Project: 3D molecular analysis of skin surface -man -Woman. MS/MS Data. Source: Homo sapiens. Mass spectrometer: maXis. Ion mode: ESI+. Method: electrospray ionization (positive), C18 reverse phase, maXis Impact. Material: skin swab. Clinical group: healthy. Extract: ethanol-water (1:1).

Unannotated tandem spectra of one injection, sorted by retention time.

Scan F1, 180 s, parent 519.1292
| m/z | rel. int. |
|---|---|
| 119.085 | 63 |
| 137.066 | 55 |
| 146.052 | 52 |
| 160.998 | 42 |
| 164.073 | 51 |
| 174.120 | 51 |
| 177.052 | 56 |
| 177.853 | 48 |
| 181.049 | 100 |
| 233.833 | 51 |
| 235.061 | 43 |
| 255.872 | 57 |
| 267.156 | 49 |
| 271.033 | 57 |
| 283.150 | 53 |
| 304.164 | 43 |
| 342.155 | 44 |
| 365.070 | 45 |
| 371.160 | 48 |
| 375.145 | 55 |
| 380.128 | 46 |
| 396.052 | 50 |
| 435.072 | 45 |
| 461.702 | 52 |
| 480.478 | 45 |
| 501.110 | 50 |
| 504.470 | 60 |
| 509.803 | 49 |

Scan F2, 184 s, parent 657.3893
| m/z | rel. int. |
|---|---|
| 118.069 | 36 |
| 120.078 | 44 |
| 200.068 | 36 |
| 200.144 | 39 |
| 213.057 | 29 |
| 237.073 | 33 |
| 245.101 | 40 |
| 285.134 | 57 |
| 324.155 | 33 |
| 351.133 | 29 |
| 371.252 | 31 |
| 393.189 | 100 |
| 394.165 | 30 |
| 403.229 | 35 |
| 414.447 | 43 |
| 456.857 | 33 |
| 495.184 | 41 |
| 507.922 | 30 |
| 511.814 | 33 |
| 527.665 | 37 |
| 569.306 | 33 |
| 617.622 | 40 |
| 628.825 | 48 |
| 642.069 | 37 |
| 647.086 | 32 |
| 654.454 | 34 |
| 655.165 | 31 |
| 655.247 | 33 |

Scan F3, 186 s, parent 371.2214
| m/z | rel. int. |
|---|---|
| 121.099 | 36 |
| 133.101 | 100 |
| 137.100 | 37 |
| 165.106 | 29 |
| 177.116 | 29 |
| 181.057 | 40 |
| 191.140 | 44 |
| 193.164 | 31 |
| 209.153 | 43 |
| 210.159 | 40 |
| 211.089 | 32 |
| 218.127 | 30 |
| 219.151 | 32 |
| 223.131 | 32 |
| 225.133 | 40 |
| 236.149 | 32 |
| 237.140 | 33 |
| 237.160 | 30 |
| 247.090 | 33 |
| 282.110 | 32 |
| 286.078 | 30 |
| 298.186 | 31 |
| 340.086 | 29 |
| 348.160 | 31 |
| 352.081 | 33 |
| 369.178 | 27 |
| 369.222 | 71 |
| 369.276 | 32 |

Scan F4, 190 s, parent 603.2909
| m/z | rel. int. |
|---|---|
| 153.025 | 9 |
| 181.052 | 18 |
| 203.835 | 9 |
| 205.087 | 9 |
| 209.046 | 39 |
| 210.050 | 9 |
| 213.054 | 10 |
| 227.057 | 38 |
| 229.044 | 9 |
| 245.071 | 23 |
| 264.032 | 9 |
| 265.105 | 13 |
| 289.095 | 9 |
| 289.142 | 9 |
| 343.114 | 11 |
| 361.127 | 11 |
| 413.213 | 9 |
| 415.165 | 100 |
| 416.168 | 39 |
| 419.168 | 9 |
| 442.158 | 9 |
| 506.242 | 13 |
| 517.284 | 9 |
| 553.567 | 9 |
| 557.859 | 10 |
| 600.828 | 10 |
| 601.068 | 9 |
| 603.283 | 9 |

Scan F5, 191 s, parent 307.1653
| m/z | rel. int. |
|---|---|
| 119.014 | 55 |
| 123.013 | 46 |
| 137.058 | 45 |
| 153.053 | 49 |
| 153.093 | 100 |
| 157.025 | 69 |
| 161.091 | 55 |
| 168.081 | 23 |
| 172.977 | 47 |
| 174.972 | 50 |
| 189.988 | 41 |
| 209.102 | 78 |
| 213.168 | 64 |
| 214.973 | 58 |
| 215.025 | 51 |
| 219.013 | 36 |
| 246.162 | 58 |
| 249.239 | 24 |
| 249.815 | 53 |
| 258.045 | 55 |
| 259.171 | 64 |
| 261.956 | 53 |
| 266.157 | 24 |
| 289.142 | 28 |
| 289.195 | 59 |
| 290.148 | 55 |
| 302.145 | 42 |
| 305.150 | 54 |

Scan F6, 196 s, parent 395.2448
| m/z | rel. int. |
|---|---|
| 89.064 | 71 |
| 115.068 | 100 |
| 121.061 | 73 |
| 121.079 | 64 |
| 132.106 | 67 |
| 133.087 | 77 |
| 171.121 | 93 |
| 188.103 | 60 |
| 243.068 | 80 |
| 253.998 | 63 |
| 254.099 | 67 |
| 264.164 | 60 |
| 269.182 | 60 |
| 333.109 | 71 |
| 349.089 | 99 |
| 353.064 | 66 |
| 358.195 | 71 |
| 376.138 | 80 |
| 377.198 | 79 |
| 378.237 | 61 |
| 379.257 | 57 |
| 383.312 | 59 |
| 385.247 | 86 |
| 391.834 | 100 |
| 392.220 | 71 |
| 393.087 | 64 |
| 393.184 | 90 |
| 395.241 | 93 |

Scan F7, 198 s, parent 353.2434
| m/z | rel. int. |
|---|---|
| 107.086 | 49 |
| 121.063 | 41 |
| 131.962 | 38 |
| 143.073 | 35 |
| 146.107 | 36 |
| 173.132 | 33 |
| 189.991 | 63 |
| 197.048 | 37 |
| 199.112 | 53 |
| 211.072 | 33 |
| 236.862 | 39 |
| 237.113 | 32 |
| 237.147 | 32 |
| 238.968 | 44 |
| 249.901 | 47 |
| 251.164 | 77 |
| 261.100 | 35 |
| 266.284 | 44 |
| 269.185 | 50 |
| 279.133 | 49 |
| 285.173 | 31 |
| 313.171 | 37 |
| 319.141 | 42 |
| 329.996 | 38 |
| 331.082 | 36 |
| 337.164 | 42 |
| 351.181 | 93 |
| 351.216 | 100 |

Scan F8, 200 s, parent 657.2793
| m/z | rel. int. |
|---|---|
| 79.041 | 28 |
| 101.025 | 26 |
| 113.133 | 28 |
| 130.046 | 23 |
| 140.047 | 24 |
| 145.065 | 27 |
| 153.083 | 25 |
| 181.051 | 100 |
| 182.055 | 38 |
| 215.069 | 26 |
| 238.092 | 24 |
| 245.095 | 23 |
| 251.132 | 24 |
| 279.137 | 71 |
| 319.119 | 28 |
| 325.098 | 63 |
| 343.101 | 47 |
| 359.054 | 32 |
| 363.180 | 26 |
| 404.237 | 24 |
| 410.261 | 30 |
| 419.075 | 24 |
| 491.583 | 26 |
| 525.556 | 29 |
| 533.051 | 26 |
| 613.594 | 27 |
| 620.837 | 31 |
| 655.217 | 24 |

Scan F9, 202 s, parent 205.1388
| m/z | rel. int. |
|---|---|
| 105.071 | 100 |
| 142.008 | 92 |
| 153.021 | 43 |
| 159.848 | 24 |
| 159.964 | 43 |
| 164.009 | 51 |
| 176.092 | 98 |
| 195.055 | 78 |
| 197.990 | 53 |

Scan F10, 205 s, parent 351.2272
| m/z | rel. int. |
|---|---|
| 98.061 | 24 |
| 155.106 | 25 |
| 166.078 | 29 |
| 178.791 | 21 |
| 191.068 | 31 |
| 195.139 | 28 |
| 202.066 | 23 |
| 205.081 | 26 |
| 205.124 | 21 |
| 207.127 | 24 |
| 218.171 | 17 |
| 220.213 | 16 |
| 221.020 | 29 |
| 221.120 | 21 |
| 227.127 | 25 |
| 229.113 | 31 |
| 283.077 | 23 |
| 298.145 | 18 |
| 301.937 | 20 |
| 308.222 | 20 |
| 315.203 | 23 |
| 321.206 | 21 |
| 332.104 | 28 |
| 333.205 | 33 |
| 349.122 | 21 |
| 349.161 | 22 |
| 349.198 | 100 |
| 349.230 | 29 |

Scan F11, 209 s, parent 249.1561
| m/z | rel. int. |
|---|---|
| 125.097 | 96 |
| 133.105 | 93 |
| 133.839 | 71 |
| 147.914 | 40 |
| 161.088 | 56 |
| 183.096 | 91 |
| 191.800 | 73 |
| 194.061 | 71 |
| 201.046 | 100 |
| 207.070 | 96 |
| 226.060 | 82 |
| 240.978 | 24 |
| 247.096 | 95 |

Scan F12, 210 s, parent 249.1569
| m/z | rel. int. |
|---|---|
| 117.072 | 59 |
| 121.103 | 20 |
| 125.097 | 55 |
| 161.058 | 35 |
| 161.134 | 41 |
| 165.089 | 46 |
| 171.116 | 51 |
| 187.116 | 36 |
| 195.000 | 34 |
| 203.102 | 45 |
| 204.068 | 33 |
| 207.153 | 26 |
| 230.048 | 29 |
| 239.805 | 25 |
| 241.095 | 74 |
| 243.179 | 51 |
| 247.096 | 48 |
| 247.130 | 100 |

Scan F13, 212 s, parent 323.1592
| m/z | rel. int. |
|---|---|
| 97.066 | 100 |
| 99.041 | 65 |
| 100.062 | 73 |
| 103.908 | 82 |
| 135.030 | 70 |
| 149.021 | 85 |
| 160.128 | 67 |
| 165.089 | 53 |
| 181.055 | 62 |
| 185.094 | 68 |
| 202.080 | 70 |
| 205.116 | 68 |
| 223.135 | 82 |
| 231.013 | 92 |
| 231.836 | 57 |
| 233.071 | 52 |
| 239.085 | 58 |
| 245.148 | 62 |
| 252.127 | 77 |
| 261.191 | 77 |
| 263.086 | 73 |
| 265.175 | 65 |
| 267.130 | 65 |
| 267.266 | 90 |
| 277.142 | 70 |
| 286.183 | 75 |
| 306.199 | 62 |
| 315.996 | 88 |

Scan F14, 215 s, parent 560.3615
| m/z | rel. int. |
|---|---|
| 131.074 | 41 |
| 133.086 | 97 |
| 137.062 | 36 |
| 177.114 | 58 |
| 199.126 | 39 |
| 201.173 | 40 |
| 221.138 | 37 |
| 243.149 | 72 |
| 287.182 | 100 |
| 287.683 | 35 |
| 309.199 | 39 |
| 331.119 | 47 |
| 345.135 | 58 |
| 361.202 | 39 |
| 406.250 | 41 |
| 407.251 | 35 |
| 441.279 | 47 |
| 447.547 | 44 |
| 479.157 | 35 |
| 492.381 | 43 |
| 497.002 | 35 |
| 543.413 | 39 |
| 552.139 | 37 |
| 557.320 | 43 |
| 557.734 | 37 |
| 557.827 | 67 |
| 558.337 | 63 |
| 558.828 | 39 |

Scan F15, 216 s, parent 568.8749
| m/z | rel. int. |
|---|---|
| 102.068 | 54 |
| 133.087 | 100 |
| 143.106 | 57 |
| 175.096 | 55 |
| 208.139 | 52 |
| 231.793 | 60 |
| 232.132 | 62 |
| 261.132 | 63 |
| 281.218 | 54 |
| 295.703 | 70 |
| 298.170 | 60 |
| 299.115 | 70 |
| 350.172 | 57 |
| 376.192 | 57 |
| 383.172 | 59 |
| 395.249 | 62 |
| 410.224 | 54 |
| 416.268 | 59 |
| 464.302 | 53 |
| 526.496 | 66 |
| 527.629 | 55 |
| 545.291 | 63 |
| 546.840 | 53 |
| 560.832 | 70 |
| 567.228 | 74 |
| 567.292 | 67 |
| 567.317 | 88 |
| 567.330 | 83 |

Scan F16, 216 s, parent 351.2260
| m/z | rel. int. |
|---|---|
| 135.115 | 43 |
| 150.157 | 50 |
| 192.104 | 42 |
| 208.852 | 42 |
| 209.113 | 39 |
| 223.176 | 17 |
| 233.174 | 50 |
| 237.092 | 36 |
| 245.154 | 40 |
| 249.174 | 37 |
| 251.186 | 56 |
| 252.994 | 24 |
| 257.157 | 19 |
| 267.008 | 13 |
| 287.020 | 17 |
| 291.180 | 48 |
| 292.050 | 12 |
| 293.214 | 36 |
| 299.204 | 32 |
| 303.135 | 46 |
| 315.185 | 40 |
| 327.092 | 60 |
| 333.207 | 40 |
| 334.207 | 50 |
| 348.201 | 21 |
| 349.093 | 15 |
| 349.198 | 100 |
| 349.249 | 31 |

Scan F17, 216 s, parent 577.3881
| m/z | rel. int. |
|---|---|
| 132.979 | 26 |
| 155.071 | 30 |
| 167.066 | 41 |
| 190.208 | 31 |
| 219.104 | 26 |
| 221.085 | 26 |
| 309.148 | 26 |
| 333.178 | 30 |
| 344.227 | 27 |
| 369.123 | 26 |
| 428.316 | 28 |
| 453.223 | 28 |
| 461.189 | 31 |
| 497.282 | 27 |
| 535.180 | 29 |
| 549.216 | 26 |
| 570.993 | 32 |
| 571.531 | 30 |
| 571.835 | 42 |
| 574.527 | 32 |
| 574.728 | 100 |
| 574.943 | 34 |
| 575.118 | 37 |
| 575.157 | 71 |
| 575.269 | 26 |
| 575.324 | 54 |
| 575.643 | 35 |
| 575.785 | 26 |

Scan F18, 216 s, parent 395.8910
| m/z | rel. int. |
|---|---|
| 133.084 | 42 |
| 155.100 | 81 |
| 156.993 | 37 |
| 166.093 | 42 |
| 171.100 | 38 |
| 189.032 | 43 |
| 191.076 | 37 |
| 221.132 | 90 |
| 229.131 | 59 |
| 243.058 | 48 |
| 244.142 | 49 |
| 253.107 | 37 |
| 276.153 | 37 |
| 309.165 | 59 |
| 311.233 | 39 |
| 317.170 | 42 |
| 319.194 | 44 |
| 323.106 | 41 |
| 348.126 | 37 |
| 349.107 | 39 |
| 350.216 | 39 |
| 366.155 | 50 |
| 375.236 | 42 |
| 377.220 | 38 |
| 383.827 | 46 |
| 393.220 | 100 |
| 394.118 | 49 |
| 394.186 | 37 |

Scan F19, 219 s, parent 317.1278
| m/z | rel. int. |
|---|---|
| 97.029 | 49 |
| 98.977 | 82 |
| 107.051 | 47 |
| 108.015 | 40 |
| 108.056 | 100 |
| 133.050 | 48 |
| 138.977 | 51 |
| 143.073 | 49 |
| 146.028 | 51 |
| 163.039 | 40 |
| 177.037 | 44 |
| 190.139 | 57 |
| 201.006 | 40 |
| 205.127 | 41 |
| 231.018 | 46 |
| 237.092 | 48 |
| 249.024 | 40 |
| 257.173 | 42 |
| 259.056 | 41 |
| 260.108 | 50 |
| 263.056 | 44 |
| 283.157 | 42 |
| 287.095 | 42 |
| 291.033 | 50 |
| 298.069 | 41 |
| 302.234 | 42 |
| 303.772 | 54 |
| 310.661 | 48 |

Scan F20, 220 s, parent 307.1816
| m/z | rel. int. |
|---|---|
| 107.051 | 33 |
| 108.048 | 23 |
| 109.970 | 24 |
| 119.088 | 40 |
| 123.038 | 27 |
| 128.075 | 24 |
| 131.051 | 37 |
| 173.092 | 37 |
| 174.078 | 35 |
| 187.116 | 100 |
| 187.152 | 32 |
| 189.027 | 36 |
| 190.115 | 26 |
| 199.146 | 24 |
| 204.139 | 26 |
| 209.111 | 29 |
| 214.116 | 25 |
| 217.076 | 33 |
| 223.075 | 27 |
| 231.172 | 26 |
| 235.077 | 25 |
| 250.149 | 29 |
| 255.920 | 29 |
| 274.178 | 24 |
| 289.098 | 28 |
| 289.142 | 31 |
| 305.140 | 31 |
| 305.169 | 26 |

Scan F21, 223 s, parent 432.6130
| m/z | rel. int. |
|---|---|
| 131.074 | 59 |
| 133.087 | 99 |
| 146.102 | 95 |
| 155.096 | 100 |
| 167.089 | 72 |
| 177.111 | 67 |
| 190.117 | 78 |
| 199.126 | 65 |
| 218.159 | 70 |
| 219.104 | 57 |
| 221.137 | 66 |
| 245.790 | 66 |
| 247.090 | 57 |
| 249.146 | 63 |
| 263.191 | 56 |
| 275.190 | 59 |
| 279.056 | 57 |
| 291.200 | 62 |
| 307.162 | 59 |
| 313.213 | 62 |
| 351.215 | 57 |
| 377.192 | 65 |
| 385.114 | 72 |
| 389.179 | 57 |
| 395.201 | 94 |
| 395.253 | 62 |
| 396.123 | 61 |
| 430.650 | 92 |

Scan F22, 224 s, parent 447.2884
| m/z | rel. int. |
|---|---|
| 80.965 | 27 |
| 102.068 | 26 |
| 111.077 | 33 |
| 124.080 | 29 |
| 133.087 | 50 |
| 155.096 | 55 |
| 163.100 | 30 |
| 177.111 | 100 |
| 189.049 | 26 |
| 189.084 | 25 |
| 190.122 | 30 |
| 199.123 | 59 |
| 211.095 | 26 |
| 221.136 | 46 |
| 239.051 | 31 |
| 243.151 | 54 |
| 253.053 | 25 |
| 265.158 | 48 |
| 266.141 | 26 |
| 279.832 | 31 |
| 307.149 | 27 |
| 316.852 | 26 |
| 328.274 | 26 |
| 409.105 | 26 |
| 429.202 | 33 |
| 431.243 | 27 |
| 443.402 | 27 |
| 445.252 | 30 |

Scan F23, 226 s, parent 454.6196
| m/z | rel. int. |
|---|---|
| 159.127 | 68 |
| 192.071 | 69 |
| 201.091 | 63 |
| 210.116 | 82 |
| 221.091 | 54 |
| 221.141 | 100 |
| 255.049 | 71 |
| 283.107 | 63 |
| 290.980 | 76 |
| 292.060 | 78 |
| 295.177 | 65 |
| 327.132 | 56 |
| 348.138 | 72 |
| 354.090 | 57 |
| 365.223 | 66 |
| 367.184 | 54 |
| 395.198 | 76 |
| 421.217 | 65 |
| 426.095 | 82 |
| 433.153 | 66 |
| 435.263 | 78 |
| 437.234 | 74 |
| 437.305 | 60 |
| 439.922 | 87 |
| 447.914 | 65 |
| 449.204 | 78 |
| 451.265 | 59 |
| 452.279 | 93 |

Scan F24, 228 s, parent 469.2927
| m/z | rel. int. |
|---|---|
| 107.092 | 24 |
| 124.078 | 25 |
| 133.093 | 25 |
| 166.082 | 29 |
| 211.173 | 25 |
| 221.147 | 26 |
| 225.107 | 29 |
| 232.111 | 23 |
| 245.136 | 23 |
| 254.141 | 31 |
| 287.162 | 28 |
| 297.181 | 23 |
| 304.047 | 27 |
| 309.187 | 26 |
| 317.692 | 28 |
| 345.873 | 32 |
| 395.213 | 28 |
| 408.888 | 23 |
| 426.132 | 25 |
| 441.280 | 29 |
| 449.136 | 26 |
| 462.263 | 31 |
| 465.246 | 28 |
| 465.508 | 26 |
| 467.102 | 26 |
| 467.226 | 26 |
| 467.255 | 100 |
| 467.309 | 34 |

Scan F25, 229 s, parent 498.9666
| m/z | rel. int. |
|---|---|
| 133.088 | 93 |
| 155.099 | 32 |
| 171.838 | 26 |
| 177.112 | 100 |
| 209.097 | 29 |
| 209.117 | 39 |
| 221.137 | 68 |
| 229.044 | 28 |
| 254.137 | 25 |
| 265.167 | 40 |
| 270.863 | 28 |
| 287.163 | 27 |
| 298.170 | 25 |
| 316.742 | 29 |
| 318.203 | 25 |
| 324.650 | 28 |
| 331.195 | 29 |
| 353.212 | 51 |
| 358.896 | 27 |
| 415.241 | 25 |
| 460.959 | 32 |
| 491.302 | 30 |
| 496.253 | 36 |
| 496.759 | 41 |
| 496.799 | 25 |
| 496.939 | 51 |
| 497.246 | 37 |
| 497.305 | 74 |

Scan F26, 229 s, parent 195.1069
| m/z | rel. int. |
|---|---|
| 108.112 | 61 |
| 128.046 | 100 |
| 130.044 | 44 |
| 137.060 | 76 |
| 148.011 | 41 |
| 159.117 | 63 |
| 161.058 | 67 |
| 163.953 | 11 |
| 174.049 | 56 |
| 174.988 | 48 |
| 177.087 | 85 |
| 193.120 | 78 |

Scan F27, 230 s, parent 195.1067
| m/z | rel. int. |
|---|---|
| 87.997 | 64 |
| 93.073 | 66 |
| 94.132 | 91 |
| 101.041 | 28 |
| 109.106 | 67 |
| 116.009 | 78 |
| 124.047 | 95 |
| 131.980 | 81 |
| 133.071 | 57 |
| 133.101 | 66 |
| 136.074 | 66 |
| 138.907 | 72 |
| 143.052 | 76 |
| 151.038 | 76 |
| 151.115 | 78 |
| 153.988 | 79 |
| 154.977 | 74 |
| 162.058 | 76 |
| 163.045 | 81 |
| 173.006 | 53 |
| 174.986 | 100 |
| 177.003 | 76 |
| 177.135 | 59 |
| 179.095 | 79 |
| 183.088 | 83 |
| 193.115 | 64 |
| 193.162 | 31 |

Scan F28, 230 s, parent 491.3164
| m/z | rel. int. |
|---|---|
| 124.080 | 40 |
| 131.072 | 42 |
| 149.088 | 43 |
| 155.094 | 46 |
| 157.087 | 42 |
| 168.112 | 51 |
| 177.114 | 100 |
| 191.099 | 42 |
| 199.127 | 47 |
| 221.135 | 98 |
| 226.063 | 44 |
| 243.147 | 41 |
| 250.824 | 47 |
| 265.148 | 47 |
| 265.169 | 48 |
| 276.185 | 44 |
| 287.177 | 43 |
| 295.075 | 43 |
| 321.178 | 43 |
| 325.109 | 42 |
| 393.218 | 41 |
| 406.140 | 46 |
| 415.243 | 51 |
| 429.867 | 42 |
| 450.116 | 52 |
| 454.488 | 42 |
| 483.148 | 47 |
| 489.254 | 64 |

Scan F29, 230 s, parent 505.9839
| m/z | rel. int. |
|---|---|
| 117.094 | 27 |
| 124.079 | 28 |
| 133.082 | 28 |
| 135.082 | 18 |
| 137.063 | 17 |
| 144.075 | 17 |
| 175.096 | 21 |
| 176.101 | 17 |
| 177.111 | 55 |
| 179.042 | 17 |
| 190.120 | 18 |
| 192.074 | 17 |
| 210.114 | 16 |
| 221.136 | 100 |
| 225.107 | 19 |
| 232.130 | 17 |
| 243.150 | 46 |
| 246.093 | 17 |
| 253.108 | 19 |
| 254.071 | 17 |
| 265.163 | 94 |
| 287.178 | 19 |
| 294.849 | 18 |
| 353.232 | 17 |
| 371.222 | 18 |
| 460.152 | 17 |
| 498.607 | 18 |
| 504.315 | 30 |

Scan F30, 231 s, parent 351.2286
| m/z | rel. int. |
|---|---|
| 79.964 | 19 |
| 138.834 | 16 |
| 158.849 | 18 |
| 159.002 | 17 |
| 163.108 | 17 |
| 175.117 | 18 |
| 199.056 | 16 |
| 209.154 | 16 |
| 211.136 | 36 |
| 213.118 | 15 |
| 221.103 | 20 |
| 257.080 | 15 |
| 263.893 | 16 |
| 271.764 | 18 |
| 290.182 | 15 |
| 292.285 | 17 |
| 293.221 | 17 |
| 295.211 | 15 |
| 299.203 | 26 |
| 304.196 | 17 |
| 307.154 | 15 |
| 311.157 | 16 |
| 312.130 | 18 |
| 333.205 | 24 |
| 348.205 | 16 |
| 349.162 | 29 |
| 349.201 | 100 |
| 349.681 | 18 |

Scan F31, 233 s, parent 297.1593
| m/z | rel. int. |
|---|---|
| 143.087 | 23 |
| 165.068 | 24 |
| 174.927 | 19 |
| 182.071 | 19 |
| 183.072 | 20 |
| 185.132 | 20 |
| 191.076 | 19 |
| 195.075 | 38 |
| 197.070 | 25 |
| 201.071 | 27 |
| 201.156 | 19 |
| 201.232 | 26 |
| 202.083 | 20 |
| 205.067 | 24 |
| 209.047 | 24 |
| 210.131 | 21 |
| 211.075 | 19 |
| 212.764 | 22 |
| 213.133 | 20 |
| 218.075 | 24 |
| 223.074 | 19 |
| 231.179 | 19 |
| 237.085 | 35 |
| 239.125 | 22 |
| 239.238 | 20 |
| 257.246 | 21 |
| 279.136 | 100 |
| 280.138 | 29 |

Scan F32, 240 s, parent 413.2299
| m/z | rel. int. |
|---|---|
| 111.085 | 51 |
| 121.107 | 37 |
| 150.125 | 39 |
| 151.119 | 37 |
| 167.064 | 52 |
| 173.056 | 43 |
| 209.125 | 41 |
| 211.133 | 49 |
| 227.130 | 47 |
| 239.158 | 43 |
| 241.154 | 43 |
| 245.120 | 41 |
| 261.107 | 43 |
| 261.226 | 42 |
| 263.095 | 40 |
| 267.061 | 38 |
| 278.199 | 41 |
| 290.186 | 40 |
| 309.197 | 42 |
| 321.145 | 50 |
| 334.098 | 45 |
| 357.231 | 49 |
| 362.255 | 43 |
| 365.238 | 39 |
| 380.186 | 41 |
| 387.270 | 39 |
| 403.385 | 40 |
| 411.209 | 100 |

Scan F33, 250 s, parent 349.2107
| m/z | rel. int. |
|---|---|
| 113.061 | 67 |
| 125.098 | 77 |
| 134.055 | 82 |
| 141.021 | 52 |
| 142.127 | 90 |
| 160.135 | 77 |
| 171.121 | 65 |
| 200.102 | 53 |
| 201.116 | 53 |
| 211.130 | 52 |
| 237.114 | 67 |
| 253.202 | 83 |
| 267.162 | 80 |
| 268.210 | 53 |
| 277.148 | 65 |
| 279.096 | 52 |
| 295.235 | 65 |
| 305.155 | 68 |
| 313.210 | 100 |
| 314.232 | 52 |
| 316.204 | 70 |
| 320.148 | 88 |
| 331.115 | 70 |
| 331.665 | 65 |
| 347.069 | 73 |
| 347.139 | 78 |
| 347.192 | 82 |
| 347.392 | 52 |

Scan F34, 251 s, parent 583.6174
| m/z | rel. int. |
|---|---|
| 133.085 | 85 |
| 156.064 | 39 |
| 177.055 | 35 |
| 199.128 | 68 |
| 215.139 | 43 |
| 221.137 | 55 |
| 243.152 | 37 |
| 254.144 | 75 |
| 265.162 | 100 |
| 287.180 | 36 |
| 294.856 | 35 |
| 302.190 | 43 |
| 309.180 | 62 |
| 314.860 | 43 |
| 331.223 | 36 |
| 336.876 | 47 |
| 339.129 | 35 |
| 341.144 | 39 |
| 345.858 | 37 |
| 346.884 | 38 |
| 471.292 | 36 |
| 500.821 | 39 |
| 561.315 | 45 |
| 570.699 | 53 |
| 577.848 | 40 |
| 580.304 | 52 |
| 581.360 | 63 |
| 581.840 | 39 |

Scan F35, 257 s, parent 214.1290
| m/z | rel. int. |
|---|---|
| 107.092 | 54 |
| 133.105 | 72 |
| 140.955 | 54 |
| 166.139 | 44 |
| 171.087 | 44 |
| 187.084 | 91 |
| 195.119 | 33 |
| 202.117 | 100 |

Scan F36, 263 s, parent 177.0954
| m/z | rel. int. |
|---|---|
| 109.870 | 80 |
| 141.114 | 92 |
| 145.082 | 86 |
| 157.999 | 47 |
| 158.114 | 88 |
| 159.074 | 100 |
| 170.994 | 84 |
| 171.168 | 47 |
| 174.005 | 59 |

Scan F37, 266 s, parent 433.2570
| m/z | rel. int. |
|---|---|
| 93.065 | 13 |
| 97.103 | 17 |
| 102.068 | 13 |
| 124.075 | 18 |
| 134.099 | 14 |
| 154.030 | 17 |
| 154.119 | 13 |
| 170.222 | 13 |
| 171.098 | 29 |
| 204.982 | 13 |
| 209.093 | 14 |
| 226.063 | 14 |
| 227.129 | 94 |
| 227.214 | 17 |
| 228.131 | 33 |
| 244.836 | 14 |
| 245.138 | 65 |
| 305.148 | 13 |
| 309.204 | 14 |
| 346.958 | 14 |
| 359.653 | 14 |
| 387.137 | 15 |
| 397.222 | 53 |
| 400.242 | 14 |
| 415.233 | 100 |
| 416.239 | 48 |
| 417.246 | 29 |
| 433.251 | 57 |

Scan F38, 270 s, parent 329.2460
| m/z | rel. int. |
|---|---|
| 109.103 | 24 |
| 119.084 | 20 |
| 133.105 | 20 |
| 139.116 | 25 |
| 146.083 | 24 |
| 155.106 | 29 |
| 157.120 | 21 |
| 167.149 | 23 |
| 172.107 | 21 |
| 176.085 | 24 |
| 191.032 | 18 |
| 193.120 | 19 |
| 195.140 | 27 |
| 211.067 | 18 |
| 216.830 | 19 |
| 225.059 | 19 |
| 226.036 | 22 |
| 244.939 | 19 |
| 244.986 | 22 |
| 247.099 | 28 |
| 254.109 | 19 |
| 265.256 | 21 |
| 271.214 | 25 |
| 274.973 | 19 |
| 275.199 | 19 |
| 293.211 | 100 |
| 294.220 | 17 |
| 295.191 | 17 |

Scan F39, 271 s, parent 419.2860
| m/z | rel. int. |
|---|---|
| 102.068 | 70 |
| 121.103 | 79 |
| 124.084 | 57 |
| 133.088 | 89 |
| 181.055 | 64 |
| 185.097 | 76 |
| 191.071 | 54 |
| 202.117 | 80 |
| 205.070 | 60 |
| 217.138 | 59 |
| 240.231 | 53 |
| 276.059 | 56 |
| 288.943 | 67 |
| 305.186 | 57 |
| 309.107 | 54 |
| 331.082 | 53 |
| 337.197 | 56 |
| 340.021 | 53 |
| 361.191 | 60 |
| 377.201 | 64 |
| 385.201 | 59 |
| 393.909 | 56 |
| 399.228 | 59 |
| 401.245 | 96 |
| 410.257 | 84 |
| 416.346 | 60 |
| 417.179 | 64 |
| 417.222 | 100 |

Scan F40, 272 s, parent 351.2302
| m/z | rel. int. |
|---|---|
| 101.925 | 43 |
| 107.086 | 31 |
| 124.078 | 26 |
| 133.862 | 29 |
| 150.101 | 36 |
| 153.125 | 33 |
| 165.793 | 28 |
| 169.017 | 29 |
| 190.093 | 29 |
| 196.992 | 40 |
| 197.870 | 27 |
| 223.129 | 28 |
| 226.039 | 26 |
| 231.121 | 31 |
| 266.141 | 26 |
| 269.071 | 28 |
| 301.232 | 28 |
| 309.190 | 33 |
| 311.171 | 28 |
| 316.243 | 34 |
| 318.111 | 28 |
| 327.176 | 29 |
| 330.387 | 34 |
| 330.680 | 34 |
| 333.171 | 29 |
| 335.228 | 28 |
| 349.166 | 27 |
| 349.203 | 100 |

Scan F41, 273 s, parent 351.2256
| m/z | rel. int. |
|---|---|
| 105.069 | 17 |
| 146.069 | 30 |
| 160.138 | 26 |
| 175.006 | 18 |
| 178.964 | 19 |
| 180.996 | 32 |
| 181.074 | 26 |
| 211.237 | 28 |
| 214.119 | 41 |
| 223.138 | 21 |
| 227.052 | 28 |
| 251.129 | 23 |
| 265.097 | 23 |
| 275.154 | 29 |
| 289.173 | 47 |
| 291.194 | 31 |
| 293.143 | 29 |
| 301.105 | 26 |
| 303.184 | 29 |
| 308.068 | 28 |
| 310.206 | 26 |
| 311.325 | 19 |
| 315.157 | 32 |
| 315.196 | 34 |
| 334.055 | 26 |
| 335.172 | 24 |
| 349.198 | 100 |
| 349.246 | 23 |

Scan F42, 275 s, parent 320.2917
| m/z | rel. int. |
|---|---|
| 88.935 | 22 |
| 116.052 | 55 |
| 135.013 | 31 |
| 154.000 | 48 |
| 165.992 | 47 |
| 175.104 | 35 |
| 186.092 | 54 |
| 224.239 | 34 |
| 237.233 | 34 |
| 238.227 | 42 |
| 245.937 | 43 |
| 247.090 | 40 |
| 247.985 | 43 |
| 257.952 | 26 |
| 266.277 | 57 |
| 275.171 | 43 |
| 275.772 | 33 |
| 278.140 | 32 |
| 279.066 | 41 |
| 282.234 | 44 |
| 284.065 | 67 |
| 284.257 | 100 |
| 287.207 | 48 |
| 289.305 | 45 |
| 300.252 | 41 |
| 302.268 | 25 |
| 303.260 | 17 |
| 313.168 | 34 |

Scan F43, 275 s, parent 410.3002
| m/z | rel. int. |
|---|---|
| 128.086 | 48 |
| 148.909 | 57 |
| 151.112 | 48 |
| 206.134 | 42 |
| 237.138 | 53 |
| 245.076 | 51 |
| 271.161 | 43 |
| 307.105 | 49 |
| 313.252 | 43 |
| 323.185 | 46 |
| 325.170 | 39 |
| 341.233 | 60 |
| 351.178 | 39 |
| 353.992 | 52 |
| 369.717 | 58 |
| 376.181 | 57 |
| 377.224 | 45 |
| 388.281 | 38 |
| 393.275 | 58 |
| 393.680 | 46 |
| 395.233 | 44 |
| 395.281 | 46 |
| 407.191 | 43 |
| 407.264 | 39 |
| 408.168 | 43 |
| 408.199 | 60 |
| 408.234 | 100 |
| 408.292 | 47 |

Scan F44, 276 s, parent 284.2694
| m/z | rel. int. |
|---|---|
| 131.006 | 34 |
| 135.075 | 35 |
| 165.918 | 34 |
| 166.082 | 38 |
| 181.066 | 24 |
| 183.144 | 36 |
| 194.003 | 55 |
| 194.164 | 13 |
| 201.167 | 32 |
| 207.075 | 29 |
| 212.082 | 27 |
| 225.110 | 26 |
| 236.241 | 30 |
| 243.229 | 58 |
| 247.243 | 40 |
| 257.248 | 25 |
| 262.972 | 20 |
| 265.129 | 10 |
| 266.253 | 100 |
| 267.252 | 41 |
| 272.112 | 30 |
| 273.131 | 24 |
| 282.166 | 27 |

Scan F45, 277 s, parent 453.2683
| m/z | rel. int. |
|---|---|
| 133.082 | 37 |
| 175.114 | 27 |
| 193.103 | 30 |
| 195.072 | 30 |
| 215.101 | 33 |
| 227.052 | 26 |
| 269.188 | 28 |
| 279.163 | 30 |
| 310.195 | 26 |
| 321.195 | 26 |
| 338.891 | 32 |
| 345.062 | 32 |
| 353.071 | 32 |
| 357.193 | 29 |
| 384.174 | 30 |
| 393.262 | 32 |
| 413.213 | 37 |
| 415.141 | 28 |
| 415.299 | 35 |
| 416.110 | 30 |
| 434.273 | 29 |
| 435.268 | 26 |
| 450.989 | 30 |
| 451.044 | 26 |
| 451.163 | 41 |
| 451.256 | 100 |
| 451.733 | 32 |
| 453.267 | 65 |

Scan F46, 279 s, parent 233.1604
| m/z | rel. int. |
|---|---|
| 99.988 | 59 |
| 135.117 | 73 |
| 137.103 | 67 |
| 146.100 | 77 |
| 160.988 | 63 |
| 162.971 | 58 |
| 169.058 | 72 |
| 172.076 | 64 |
| 179.069 | 89 |
| 183.099 | 53 |
| 189.948 | 56 |
| 191.162 | 81 |
| 192.949 | 56 |
| 192.974 | 80 |
| 193.123 | 70 |
| 202.123 | 88 |
| 204.763 | 80 |
| 208.005 | 70 |
| 211.026 | 70 |
| 212.991 | 100 |
| 214.073 | 73 |
| 214.105 | 77 |
| 223.129 | 69 |
| 223.168 | 78 |
| 227.025 | 58 |
| 231.084 | 58 |
| 231.149 | 63 |
| 231.212 | 70 |

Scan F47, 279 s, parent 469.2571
| m/z | rel. int. |
|---|---|
| 96.042 | 47 |
| 101.059 | 67 |
| 120.115 | 48 |
| 141.093 | 61 |
| 149.059 | 54 |
| 166.078 | 59 |
| 167.056 | 64 |
| 167.077 | 53 |
| 195.073 | 52 |
| 203.066 | 47 |
| 203.123 | 49 |
| 212.141 | 70 |
| 217.115 | 53 |
| 227.094 | 56 |
| 234.114 | 57 |
| 239.101 | 47 |
| 297.157 | 64 |
| 311.199 | 54 |
| 359.220 | 63 |
| 367.204 | 48 |
| 389.188 | 52 |
| 413.275 | 48 |
| 418.351 | 65 |
| 427.136 | 61 |
| 444.334 | 65 |
| 466.252 | 68 |
| 467.231 | 86 |
| 467.268 | 100 |

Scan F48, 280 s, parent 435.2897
| m/z | rel. int. |
|---|---|
| 107.086 | 60 |
| 135.002 | 67 |
| 180.141 | 75 |
| 200.144 | 75 |
| 227.127 | 71 |
| 236.098 | 59 |
| 239.233 | 73 |
| 245.096 | 62 |
| 265.107 | 83 |
| 277.179 | 67 |
| 289.915 | 60 |
| 291.157 | 92 |
| 304.214 | 62 |
| 315.175 | 60 |
| 335.224 | 60 |
| 351.123 | 92 |
| 361.215 | 76 |
| 368.017 | 59 |
| 381.209 | 70 |
| 382.029 | 70 |
| 389.243 | 70 |
| 409.219 | 76 |
| 415.239 | 67 |
| 417.277 | 75 |
| 424.791 | 65 |
| 433.256 | 100 |
| 433.307 | 67 |
| 433.394 | 84 |

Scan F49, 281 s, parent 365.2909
| m/z | rel. int. |
|---|---|
| 92.055 | 51 |
| 109.029 | 47 |
| 126.048 | 49 |
| 135.046 | 32 |
| 151.039 | 34 |
| 165.171 | 64 |
| 183.112 | 46 |
| 209.114 | 47 |
| 240.229 | 78 |
| 240.873 | 41 |
| 262.215 | 100 |
| 263.984 | 54 |
| 267.094 | 50 |
| 267.123 | 42 |
| 271.060 | 56 |
| 279.103 | 33 |
| 299.202 | 33 |
| 307.272 | 70 |
| 317.125 | 37 |
| 321.131 | 52 |
| 321.292 | 36 |
| 333.400 | 52 |
| 341.722 | 34 |
| 349.261 | 40 |
| 360.167 | 34 |
| 363.172 | 39 |
| 363.215 | 46 |
| 363.263 | 48 |

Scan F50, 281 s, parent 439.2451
| m/z | rel. int. |
|---|---|
| 155.106 | 62 |
| 171.082 | 59 |
| 186.097 | 71 |
| 214.067 | 54 |
| 219.025 | 61 |
| 221.103 | 68 |
| 252.114 | 51 |
| 254.992 | 64 |
| 283.144 | 64 |
| 289.102 | 62 |
| 309.054 | 67 |
| 315.097 | 71 |
| 318.281 | 59 |
| 319.116 | 67 |
| 325.124 | 78 |
| 337.234 | 72 |
| 342.893 | 52 |
| 348.109 | 57 |
| 351.231 | 81 |
| 356.378 | 52 |
| 365.235 | 75 |
| 367.220 | 81 |
| 371.971 | 84 |
| 394.273 | 75 |
| 417.151 | 67 |
| 436.273 | 54 |
| 437.240 | 96 |
| 437.303 | 100 |

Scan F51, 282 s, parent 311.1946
| m/z | rel. int. |
|---|---|
| 104.064 | 75 |
| 117.070 | 71 |
| 124.995 | 75 |
| 128.987 | 61 |
| 136.918 | 86 |
| 152.119 | 39 |
| 155.109 | 86 |
| 162.075 | 93 |
| 163.111 | 89 |
| 171.116 | 68 |
| 183.042 | 100 |
| 227.097 | 84 |
| 229.075 | 55 |
| 233.183 | 96 |
| 238.105 | 46 |
| 241.102 | 82 |
| 241.232 | 82 |
| 258.739 | 100 |
| 259.140 | 98 |
| 259.168 | 84 |
| 269.728 | 88 |
| 274.142 | 71 |
| 291.201 | 71 |
| 294.231 | 95 |
| 295.235 | 54 |
| 297.356 | 77 |
| 303.319 | 82 |
| 309.194 | 46 |
